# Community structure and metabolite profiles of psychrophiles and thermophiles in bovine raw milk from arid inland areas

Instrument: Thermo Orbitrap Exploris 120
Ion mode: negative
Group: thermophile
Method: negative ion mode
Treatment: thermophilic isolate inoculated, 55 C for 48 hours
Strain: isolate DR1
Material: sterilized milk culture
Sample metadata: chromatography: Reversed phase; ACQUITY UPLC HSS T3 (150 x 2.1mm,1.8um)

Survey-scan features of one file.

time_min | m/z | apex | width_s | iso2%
1.33 | 378.9194 | 4.2e4 | 23 | -
1.34 | 468.1739 | 6.7e4 | 4 | -
1.34 | 337.0166 | 1.6e4 | 28 | -
1.35 | 130.0878 | 6.7e4 | 10 | -
1.35 | 111.0205 | 6.4e4 | 10 | -
1.35 | 421.0463 | 2.1e4 | 4 | -
1.35 | 389.1254 | 1.8e4 | 3 | -
1.36 | 194.9171 | 3.0e4 | 2 | -
1.36 | 305.0791 | 2.9e4 | 3 | -
1.37 | 192.0672 | 2.5e4 | 4 | -
1.37 | 325.1517 | 1.6e4 | 3 | -
1.37 | 216.9819 | 6.6e4 | 4 | -
1.40 | 350.9244 | 2.0e4 | 22 | -
1.40 | 310.9321 | 4.3e4 | 28 | -
1.41 | 194.9181 | 3.2e4 | 7 | -
1.41 | 194.9169 | 2.8e4 | 6 | -
1.42 | 117.9291 | 1.4e5 | 9 | -
1.42 | 114.9345 | 6.5e4 | 11 | -
1.43 | 329.9806 | 1.6e4 | 3 | -
1.43 | 328.0542 | 1.9e5 | 4 | 9
1.43 | 318.0254 | 7.2e4 | 4 | 43
1.43 | 381.9740 | 2.0e4 | 4 | -
1.44 | 130.0878 | 6.1e4 | 2 | -
1.44 | 119.9952 | 2.2e4 | 4 | -
1.44 | 282.9371 | 1.7e4 | 25 | -
1.45 | 242.9443 | 6.0e4 | 33 | -
1.45 | 111.0205 | 5.9e4 | 5 | -
1.45 | 530.8770 | 1.6e4 | 19 | -
1.46 | 101.0251 | 9.5e4 | 2 | -
1.46 | 226.9667 | 3.5e4 | 31 | -
1.47 | 130.0878 | 6.4e4 | 2 | -
1.47 | 424.9125 | 2.4e4 | 22 | -
1.47 | 462.8896 | 1.7e4 | 17 | -
1.51 | 181.0512 | 1.9e4 | 6 | -
1.51 | 112.9861 | 1.9e5 | 3 | -
1.51 | 130.0878 | 6.7e4 | 11 | -
1.52 | 337.1154 | 2.3e4 | 4 | -
1.52 | 255.1247 | 2.6e4 | 4 | -
1.53 | 112.9863 | 1.7e5 | 2 | -
1.54 | 111.0204 | 6.6e4 | 6 | -
1.54 | 313.9320 | 2.3e4 | 36 | -
1.54 | 117.9291 | 1.5e5 | 6 | -
1.54 | 194.8974 | 3.0e4 | 9 | -
1.56 | 412.8953 | 1.5e4 | 21 | -
1.57 | 363.9942 | 2.0e4 | 4 | -
1.57 | 194.0466 | 3.6e4 | 4 | -
1.57 | 455.9165 | 3.3e4 | 4 | -
1.57 | 456.9177 | 2.8e4 | 4 | -
1.57 | 275.9616 | 2.0e4 | 4 | -
1.57 | 440.8898 | 1.9e4 | 24 | -
1.58 | 359.9909 | 1.1e5 | 4 | 16
1.58 | 357.9902 | 9.9e4 | 4 | -
1.58 | 459.9169 | 7.2e4 | 4 | 19
1.58 | 385.9855 | 3.6e4 | 5 | -
1.58 | 356.9920 | 3.3e4 | 4 | -
1.58 | 458.9178 | 3.0e4 | 5 | -
1.58 | 383.9857 | 2.1e4 | 5 | -
1.58 | 386.9875 | 1.8e4 | 4 | -
1.58 | 457.9163 | 5.6e4 | 4 | -
1.58 | 384.9873 | 1.7e4 | 3 | -
1.59 | 355.9904 | 5.5e4 | 4 | -
1.59 | 387.9861 | 5.1e4 | 5 | -
1.59 | 203.0832 | 2.2e4 | 5 | -
1.59 | 343.9959 | 1.6e4 | 4 | -
1.60 | 114.9345 | 7.5e4 | 10 | -
1.60 | 117.9291 | 1.6e5 | 11 | -
1.61 | 112.9861 | 1.7e5 | 4 | -
1.61 | 351.8606 | 2.0e4 | 38 | -
1.61 | 194.9165 | 3.7e4 | 7 | -
1.61 | 214.1092 | 2.9e4 | 4 | -
1.61 | 206.0829 | 2.0e4 | 5 | -
1.61 | 155.0104 | 1.9e4 | 59 | -
1.62 | 227.1296 | 2.0e4 | 12 | -
1.63 | 350.8615 | 7.5e4 | 44 | -
1.63 | 111.0204 | 5.9e4 | 3 | -
1.63 | 398.9871 | 2.1e4 | 18 | -
1.63 | 372.9025 | 2.7e4 | 17 | -
1.65 | 356.9250 | 2.9e4 | 16 | -
1.65 | 368.8722 | 1.8e4 | 28 | -
1.66 | 112.9861 | 1.4e5 | 5 | -
1.66 | 111.0204 | 6.5e4 | 3 | -
1.67 | 418.8957 | 1.7e4 | 8 | -
1.68 | 130.0878 | 6.1e4 | 1 | -
1.68 | 130.9841 | 2.3e4 | 31 | -
1.69 | 193.9116 | 1.5e4 | 52 | -
1.69 | 274.8814 | 6.0e4 | 71 | -
1.70 | 273.8839 | 1.2e5 | 98 | -
1.70 | 194.9166 | 3.8e4 | 21 | -
1.70 | 194.9181 | 3.7e4 | 15 | -
1.70 | 100.9340 | 1.3e5 | 2 | -
1.70 | 424.9893 | 2.0e4 | 9 | -
1.71 | 235.9542 | 3.9e4 | 39 | -
1.71 | 270.8897 | 3.2e4 | 69 | -
1.71 | 121.0299 | 5.2e4 | 22 | -
1.71 | 313.0162 | 1.5e4 | 5 | -
1.72 | 176.8954 | 3.1e4 | 63 | -
1.72 | 192.0601 | 2.8e4 | 7 | -
1.72 | 397.9761 | 2.2e4 | 4 | -
1.72 | 266.0209 | 6.8e4 | 6 | -
1.72 | 130.0878 | 6.7e4 | 4 | -
